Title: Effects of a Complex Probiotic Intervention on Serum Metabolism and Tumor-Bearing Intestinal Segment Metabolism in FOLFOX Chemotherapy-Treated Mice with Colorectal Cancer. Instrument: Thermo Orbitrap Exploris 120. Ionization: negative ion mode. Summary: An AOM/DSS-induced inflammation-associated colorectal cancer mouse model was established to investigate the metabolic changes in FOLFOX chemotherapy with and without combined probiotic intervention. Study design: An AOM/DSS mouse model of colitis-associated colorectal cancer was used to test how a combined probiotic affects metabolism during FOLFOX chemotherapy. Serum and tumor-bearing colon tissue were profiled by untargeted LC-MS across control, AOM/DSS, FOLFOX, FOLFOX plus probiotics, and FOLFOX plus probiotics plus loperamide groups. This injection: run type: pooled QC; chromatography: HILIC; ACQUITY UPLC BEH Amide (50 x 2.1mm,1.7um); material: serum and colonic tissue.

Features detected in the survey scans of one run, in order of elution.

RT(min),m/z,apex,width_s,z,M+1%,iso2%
3.78,188.056,4.3e5,2,-,-,-
3.78,201.996,2.5e5,3,-,-,-
3.78,216.023,2.0e5,10,-,-,-
3.78,278.012,6.5e4,3,-,-,-
3.78,239.039,3.5e4,6,-,-,-
3.78,254.014,3.5e4,30,-,-,-
3.78,221.004,3.0e4,3,-,-,-
3.78,175.061,2.7e4,3,-,-,-
3.79,104.035,3.6e5,6,-,-,-
3.79,142.051,6.1e4,6,-,-,-
3.79,425.122,5.8e4,28,1,25,-
3.79,330.031,3.7e4,19,-,-,-
3.79,661.040,2.4e4,5,-,-,-
3.79,577.058,2.4e4,6,-,-,-
3.79,511.029,2.2e4,6,-,-,-
3.79,371.042,2.0e4,5,-,-,-
3.81,214.048,7.8e5,3,1,6,-
3.81,299.025,5.2e4,3,-,-,-
3.81,296.051,4.9e4,2,-,-,-
3.81,450.979,2.5e4,6,-,-,-
3.81,460.057,2.5e4,3,-,-,-
3.81,240.036,2.2e4,4,-,-,-
3.81,378.054,2.1e4,3,-,-,-
3.82,469.029,2.1e4,19,-,-,-
3.83,174.040,6.8e5,3,-,-,-
3.83,574.993,2.6e4,7,-,-,-
3.84,174.088,2.9e5,8,1,7,-
3.84,404.104,1.4e5,5,1,13,-
3.84,131.082,9.1e4,8,-,-,-
3.84,256.091,5.2e4,9,-,-,-
3.84,401.129,4.3e4,3,-,-,-
3.84,342.139,3.6e4,7,-,-,-
3.84,278.073,2.5e4,9,-,-,-
3.86,147.030,8.9e4,9,-,-,-
3.87,259.065,1.1e5,9,-,-,-
3.87,237.083,6.4e4,6,-,-,-
3.88,141.017,1.2e6,4,-,-,-
3.88,146.046,6.8e5,4,1,5,-
3.88,416.178,1.7e5,2,-,-,-
3.88,231.023,1.1e5,3,-,-,-
3.88,237.037,9.9e4,3,-,-,-
3.88,173.056,4.4e4,3,-,-,-
3.88,250.030,4.2e4,6,-,-,-
3.88,168.027,3.6e4,4,-,-,-
3.88,256.044,3.5e4,6,-,-,-
3.88,365.058,3.4e4,3,-,-,-
3.88,359.044,2.7e4,3,-,-,-
3.88,332.033,2.6e4,5,-,-,-
3.88,338.047,2.5e4,5,-,-,-
3.88,343.076,2.2e4,3,-,-,-
3.88,414.036,2.1e4,6,-,-,-
3.90,288.120,4.1e4,5,-,-,-
3.90,307.114,3.5e4,6,-,-,-
3.90,348.042,2.1e4,18,-,-,-
3.94,278.000,1.2e5,19,-,-,-
3.94,503.210,2.9e4,3,-,-,-
3.94,146.958,2.8e4,12,-,-,-
3.95,300.085,3.0e5,3,-,-,-
3.95,226.048,2.3e5,3,-,-,-
3.96,360.989,2.1e4,12,-,-,-
3.98,217.082,3.1e4,4,-,-,-
3.98,442.992,2.4e4,13,-,-,-
4.01,239.114,2.6e5,3,1,10,-
4.01,324.092,7.9e4,3,-,-,-
4.01,321.117,2.7e4,4,-,-,-
4.02,386.032,6.8e4,3,-,-,-
4.02,508.963,3.2e4,12,-,-,-
4.02,173.957,2.2e4,15,-,-,-
4.03,314.929,3.4e4,13,-,-,-
4.03,147.963,3.2e4,19,-,-,-
4.03,281.240,3.0e4,12,1,18,-
4.03,146.959,2.8e4,12,-,-,-
4.03,381.008,2.5e4,12,-,-,-
4.03,247.990,2.2e4,18,-,-,-
4.05,133.014,5.6e5,5,-,-,-
4.05,235.953,2.6e5,16,-,-,-
4.05,344.957,3.5e4,18,-,-,-
4.05,426.960,3.3e4,12,-,-,-
4.05,162.030,2.9e4,14,-,-,-
4.05,590.967,2.2e4,12,-,-,-
4.06,225.099,1.5e5,3,1,10,9
4.06,162.939,4.1e4,19,-,-,-
4.06,167.931,3.5e4,19,-,-,-
4.06,247.093,2.4e4,5,-,-,-
4.06,463.011,2.1e4,12,-,-,-
4.08,236.952,3.3e4,17,-,-,-
4.10,288.949,1.8e6,3,-,-,-
4.10,270.938,1.0e6,3,-,-,-
4.10,310.854,8.8e5,6,-,-,-
4.10,194.905,6.2e5,3,-,-,-
4.10,240.870,6.1e5,5,-,-,-
4.10,238.869,4.4e5,7,-,-,-
4.10,237.870,4.1e5,7,-,-,-
4.10,234.871,3.9e5,7,-,-,-
4.10,135.029,2.4e5,3,-,-,-
4.10,242.872,2.1e5,7,-,-,-
4.10,203.067,3.6e4,5,-,-,-
4.10,162.893,3.4e4,7,-,-,-
4.12,89.024,1.6e6,4,1,4,-
4.12,88.988,6.0e5,3,-,-,-
4.12,269.248,1.0e5,13,-,-,-
4.12,121.029,8.5e4,6,-,-,-
4.12,113.024,7.9e4,8,-,-,-
4.12,269.211,5.3e4,8,-,-,-
4.12,71.014,5.2e4,6,-,-,-
4.12,223.027,4.9e4,6,-,-,-
4.12,115.040,4.1e4,8,-,-,-
4.12,220.178,3.3e4,12,-,-,-
4.12,222.069,2.8e4,9,-,-,-
4.12,315.859,2.8e4,4,-,-,-
4.12,149.944,2.4e4,7,-,-,-
4.12,110.024,2.3e4,6,-,-,-
4.13,195.926,1.7e6,3,-,-,-
4.13,176.916,1.3e6,3,-,-,-
4.13,336.857,1.2e6,4,-,-,-
4.13,254.893,1.1e6,3,-,-,-
4.13,97.959,6.9e5,3,-,-,-
4.13,259.838,5.9e5,4,-,-,-
4.13,314.876,4.7e5,3,-,-,-
4.13,303.232,3.7e5,13,-,-,-
4.13,292.894,3.5e5,4,-,-,-
4.13,352.832,3.4e5,4,-,-,-
4.13,284.267,3.2e5,13,-,-,-
4.13,232.882,3.0e5,3,-,-,-
4.13,118.942,2.8e5,4,-,-,-
4.13,79.957,2.7e5,2,-,-,-
4.13,179.882,2.4e5,3,-,-,-
4.13,73.029,2.4e5,5,-,-,-
4.13,238.879,2.0e5,2,-,-,-
4.13,198.918,2.0e5,3,-,-,-
4.13,218.904,1.9e5,3,-,-,-
4.13,116.071,1.8e5,6,-,-,-
4.13,175.936,1.8e5,5,-,-,-
4.13,198.927,1.7e5,3,-,-,-
4.13,338.853,1.4e5,3,-,-,-
4.13,297.242,1.3e5,7,1,23,-
4.13,88.040,1.2e5,5,-,-,-
4.13,123.902,1.1e5,6,-,-,-
4.13,124.040,1.1e5,6,-,-,-
4.13,178.962,9.6e4,3,-,-,-
4.13,156.926,8.8e4,4,-,-,-
4.13,277.216,8.4e4,6,-,-,-
4.13,295.227,7.5e4,8,-,-,-
4.13,196.910,7.2e4,2,-,-,-
4.13,294.887,6.9e4,3,-,-,-
4.13,112.985,6.5e4,7,-,-,-
4.13,102.056,6.4e4,5,-,-,-
4.13,356.887,5.4e4,3,-,-,-
4.13,125.024,4.9e4,6,-,-,-
4.13,234.903,4.9e4,4,-,-,-
4.13,242.175,4.7e4,5,-,-,-
4.13,171.102,4.7e4,8,-,-,-
4.13,134.915,4.4e4,3,-,-,-
4.13,125.899,4.2e4,8,-,-,-
4.13,415.305,4.0e4,11,-,-,-
4.13,157.123,3.7e4,5,-,-,-
4.13,306.251,3.2e4,7,-,-,-
4.13,99.008,2.9e4,6,-,-,-
4.13,437.290,2.9e4,13,-,-,-
4.13,129.055,2.9e4,8,-,-,-
4.13,235.973,2.7e4,13,-,-,-
4.13,299.258,2.5e4,8,-,-,-
4.13,162.982,2.3e4,7,-,-,-
4.13,146.024,2.3e4,7,-,-,-
4.14,89.024,1.7e6,5,1,4,-
4.14,456.807,9.1e5,4,-,-,-
4.14,472.780,5.2e5,4,-,-,-
4.14,101.024,5.0e5,6,-,-,-
4.14,576.756,3.7e5,4,-,-,-
4.14,103.040,3.0e5,5,-,-,-
4.14,592.730,2.3e5,4,-,-,-
4.14,176.933,2.2e5,5,-,-,-
4.14,458.802,1.6e5,4,-,-,-
4.14,696.704,1.5e5,4,-,-,-
4.14,712.678,1.5e5,4,-,-,-
4.14,130.087,1.4e5,8,-,-,-
4.14,327.232,1.3e5,13,-,-,-
4.14,112.051,1.2e5,6,-,-,-
4.14,474.777,1.2e5,4,-,-,-
4.14,94.980,1.0e5,7,-,-,-
4.14,488.754,9.9e4,4,-,-,-
4.14,143.034,8.3e4,8,-,-,-
4.14,594.726,7.4e4,4,-,-,-
4.14,171.910,6.9e4,10,-,-,-
4.14,608.703,6.6e4,4,-,-,-
4.14,114.056,6.5e4,8,-,-,-
4.14,111.020,5.3e4,7,-,-,-
4.14,714.675,5.2e4,4,-,-,-
4.14,87.008,4.5e4,7,-,-,-
4.14,90.009,4.5e4,7,-,-,-
4.14,256.960,4.4e4,5,-,-,-
4.14,122.024,4.1e4,8,-,-,-
4.14,286.971,4.1e4,5,-,-,-
4.14,112.040,3.1e4,8,-,-,-
4.14,228.911,3.1e4,4,-,-,-
4.14,203.022,2.8e4,8,-,-,-
4.14,242.849,2.8e4,4,-,-,-
4.14,199.133,2.7e4,7,-,-,-
4.14,117.055,2.4e4,6,-,-,-
4.14,116.035,2.4e4,8,-,-,-
4.14,214.832,2.1e4,6,-,-,-
4.15,274.104,4.7e5,4,1,12,-
4.15,304.981,4.1e5,3,-,-,-
4.15,196.885,3.2e5,5,-,-,-
4.15,158.993,2.3e5,7,-,-,-
4.15,358.838,1.5e5,4,-,-,-
4.15,238.890,1.2e5,5,-,-,-
4.15,272.918,1.2e5,3,-,-,-
4.15,372.070,9.5e4,4,-,-,-
4.15,374.813,7.1e4,5,-,-,-
4.15,251.866,7.0e4,4,-,-,-
4.15,116.928,6.7e4,7,-,-,-
4.15,614.711,6.4e4,5,-,-,-
4.15,128.035,5.8e4,7,-,-,-
4.15,151.061,5.7e4,6,-,-,-
4.15,147.946,4.9e4,10,-,-,-
4.15,138.970,4.8e4,5,-,-,-
4.15,254.220,4.2e4,9,-,-,-
4.15,75.008,4.2e4,6,-,-,-
4.15,119.035,4.1e4,6,-,-,-
4.15,142.050,4.0e4,7,-,-,-
4.15,271.227,2.4e4,10,-,-,-
4.15,283.104,2.3e4,6,-,-,-
4.15,197.118,2.3e4,5,-,-,-
4.17,88.988,1.7e6,3,1,2,-
4.17,269.942,6.3e5,4,-,-,-
4.17,253.913,5.3e5,3,-,-,-
4.17,254.910,4.7e5,2,-,-,-
4.17,270.925,4.2e5,3,-,-,-
4.17,311.855,3.2e5,3,-,-,-
4.17,308.854,2.8e5,2,-,-,-
4.17,271.938,2.7e5,3,1,17,-
4.17,348.902,2.7e5,3,-,-,-
4.17,312.985,2.6e5,4,1,12,-
4.17,135.029,2.2e5,3,-,-,-
4.17,177.003,1.9e5,4,-,-,-
4.17,207.014,1.7e5,7,-,-,-
4.17,260.872,1.6e5,6,-,-,-
4.17,272.935,1.5e5,4,-,-,-
4.17,239.871,1.5e5,2,-,-,-
4.17,392.922,1.4e5,2,-,-,-
4.17,236.870,1.3e5,2,-,-,-
4.17,220.939,1.1e5,5,-,-,-
4.17,470.899,1.0e5,2,-,-,-
4.17,200.944,9.8e4,6,-,-,-
4.17,276.847,9.8e4,4,-,-,-
4.17,478.789,9.0e4,5,-,-,-
4.17,314.946,8.5e4,2,-,-,-
4.17,354.901,8.4e4,2,-,-,-
4.17,298.915,8.2e4,3,-,-,-
4.17,426.878,7.9e4,3,-,-,-
4.17,294.992,7.9e4,3,-,-,-
4.17,311.989,7.4e4,4,-,-,-
4.17,116.982,5.9e4,6,-,-,-
4.17,390.962,5.3e4,3,-,-,-
4.17,208.937,5.2e4,4,-,-,-
4.17,181.937,4.9e4,4,-,-,-
4.17,233.077,4.4e4,3,-,-,-
4.17,418.777,3.9e4,3,-,-,-
4.17,402.803,3.5e4,3,-,-,-
4.17,394.052,3.1e4,3,-,-,-
4.17,313.949,3.0e4,2,-,-,-
4.17,303.130,2.8e4,3,-,-,-
4.17,258.920,2.8e4,4,-,-,-
4.17,216.918,2.4e4,9,-,-,-
4.17,200.950,2.2e4,3,-,-,-
4.18,287.952,1.6e6,4,-,-,-
4.18,366.926,1.3e6,3,1,18,9
4.18,289.948,7.4e5,4,1,15,-
4.18,210.972,7.0e5,37,-,-,-
4.18,330.996,6.6e5,4,1,14,-
4.18,348.915,6.2e5,4,1,18,10
4.18,272.882,5.9e5,3,-,-,-
4.18,314.964,3.9e5,3,-,-,-
4.18,290.945,3.8e5,4,-,-,-
4.18,365.930,3.5e5,3,-,-,-
4.18,198.953,3.4e5,4,-,-,-
4.18,390.832,3.4e5,3,-,-,-
4.18,282.975,3.4e5,9,-,-,-
4.18,388.831,2.7e5,3,-,-,-
4.18,444.903,2.3e5,3,1,24,-
4.18,387.832,2.2e5,3,-,-,-
4.18,384.833,2.0e5,3,-,-,-
4.18,209.975,2.0e5,19,-,-,-
4.18,389.832,1.7e5,3,-,-,-
4.18,329.999,1.6e5,4,-,-,-
4.18,115.003,1.6e5,11,-,-,-
4.18,372.970,1.5e5,3,-,-,-
4.18,347.919,1.5e5,3,-,-,-
4.18,392.834,1.5e5,3,-,-,-
4.18,408.973,1.4e5,3,1,28,-
4.18,386.831,1.3e5,3,-,-,-
4.18,236.987,1.3e5,5,-,-,-
4.18,132.030,1.3e5,14,-,-,-
4.18,273.882,1.2e5,3,-,-,-
4.18,235.008,1.1e5,35,-,-,-
4.18,192.961,1.0e5,4,-,-,-
4.18,197.957,9.4e4,3,-,-,-
4.18,313.968,9.3e4,2,-,-,-
4.18,282.948,8.2e4,7,-,-,-
4.18,443.906,5.7e4,2,-,-,-
4.18,274.879,5.6e4,2,-,-,-
4.18,82.954,5.5e4,4,-,-,-
4.18,166.014,5.4e4,9,-,-,-
4.18,315.964,5.2e4,2,-,-,-
4.18,333.058,5.2e4,3,-,-,-
4.18,342.875,4.5e4,4,-,-,-
4.18,360.952,4.2e4,2,-,-,-
4.18,196.903,4.0e4,10,-,-,-
4.18,199.953,4.0e4,2,-,-,-
4.18,371.973,3.9e4,3,-,-,-
4.18,138.987,3.7e4,11,-,-,-
4.18,407.977,3.4e4,2,-,-,-
4.18,235.991,3.4e4,5,-,-,-
4.18,212.969,3.1e4,3,-,-,-
4.18,284.971,2.7e4,5,-,-,-
4.18,234.012,2.6e4,4,-,-,-
4.18,378.962,2.4e4,3,-,-,-
4.18,148.954,2.1e4,4,-,-,-
4.18,327.001,2.1e4,5,-,-,-
4.19,262.953,2.7e5,6,-,-,-
4.19,340.930,9.1e4,10,-,-,-
4.19,281.978,8.6e4,5,-,-,-
4.19,132.995,6.7e4,20,-,-,-
4.19,261.001,4.5e4,4,-,-,-
4.19,364.950,3.5e4,8,-,-,-
4.19,305.000,3.0e4,7,-,-,-
4.19,192.022,2.8e4,3,-,-,-
4.19,181.009,2.5e4,37,-,-,-
4.19,418.907,2.4e4,12,-,-,-
4.20,111.008,4.1e5,3,1,6,-
4.20,110.970,5.2e4,9,-,-,-
4.20,243.895,3.1e4,8,-,-,-
4.22,85.029,3.6e5,6,1,3,-
4.22,200.965,9.7e4,12,-,-,-
4.22,298.922,3.6e4,10,-,-,-
4.23,212.980,3.3e5,2,-,-,-
4.23,187.024,3.1e4,7,-,-,-
4.23,260.088,2.1e4,5,-,-,-
4.24,303.083,3.5e5,3,-,-,-
4.24,285.072,2.1e5,3,-,-,-
4.24,686.786,4.1e4,3,-,-,-
4.26,171.006,1.5e5,10,-,-,-
4.26,173.965,1.1e5,38,-,-,-
4.26,274.989,2.4e4,9,-,-,-
4.27,329.030,2.6e5,3,-,-,-
4.27,189.040,4.3e4,4,-,-,-
4.27,211.971,3.4e4,34,-,-,-
4.27,138.980,2.7e4,11,-,-,-
4.28,230.039,2.5e4,27,-,-,-
4.28,300.048,2.4e4,11,-,-,-
4.30,595.770,1.8e5,5,2,67,-
4.30,229.010,3.0e4,3,-,-,-
4.33,175.024,6.4e5,4,1,7,-
4.33,157.014,6.5e4,4,-,-,-
4.34,217.991,2.0e4,33,-,-,-
4.39,616.192,6.6e4,3,2,51,-
4.39,345.015,2.4e4,34,-,-,-
4.41,794.823,1.3e5,3,2,85,-
4.41,575.748,2.2e4,7,2,82,-
4.43,141.017,7.3e5,6,-,-,-
4.43,673.281,7.1e4,2,2,63,-
4.45,158.993,1.4e5,5,-,-,-
4.46,710.815,1.8e5,6,2,78,-
4.46,660.291,1.3e5,4,2,70,-
4.49,174.988,1.5e5,15,1,7,-
4.53,781.318,4.0e5,3,2,75,-
4.53,520.543,2.5e4,3,3,93,-
4.54,803.830,1.3e5,3,2,72,-
4.54,696.283,5.9e4,4,2,55,-
4.54,344.957,2.6e4,25,-,-,-
4.56,829.842,1.9e5,5,2,76,-
4.56,545.565,1.3e5,5,3,84,-
4.56,162.030,4.7e4,47,-,-,-
4.56,851.824,3.6e4,4,-,-,-
4.56,274.975,3.3e4,34,-,-,-
4.56,203.103,2.8e4,17,-,-,-
4.56,170.991,2.1e4,21,-,-,-
4.56,234.975,2.0e4,71,-,-,-
4.57,818.851,1.8e6,5,2,80,-
4.57,141.016,8.9e5,7,-,-,-
4.57,768.328,4.7e5,5,2,83,-
4.57,90.984,6.8e4,5,-,-,-
4.57,840.833,6.6e4,4,2,92,-
4.57,91.040,5.1e4,5,-,-,-
4.57,779.319,5.0e4,4,1,28,-
4.57,848.819,4.9e4,4,2,81,-
4.57,837.830,4.9e4,5,2,86,-
4.57,511.883,4.4e4,3,3,47,-
4.57,859.810,2.6e4,3,2,91,-
4.57,859.368,2.6e4,4,-,-,-
4.57,387.025,2.6e4,38,-,-,-
4.57,91.095,2.2e4,5,-,-,-
4.58,787.316,5.3e4,6,2,83,-
4.58,673.705,3.5e4,5,2,80,-
4.58,223.019,2.8e4,47,-,-,-
4.58,381.008,2.5e4,37,-,-,-
4.58,75.009,2.2e4,20,-,-,-
4.59,796.322,9.5e4,5,2,67,-
4.59,259.022,3.8e4,13,-,-,-
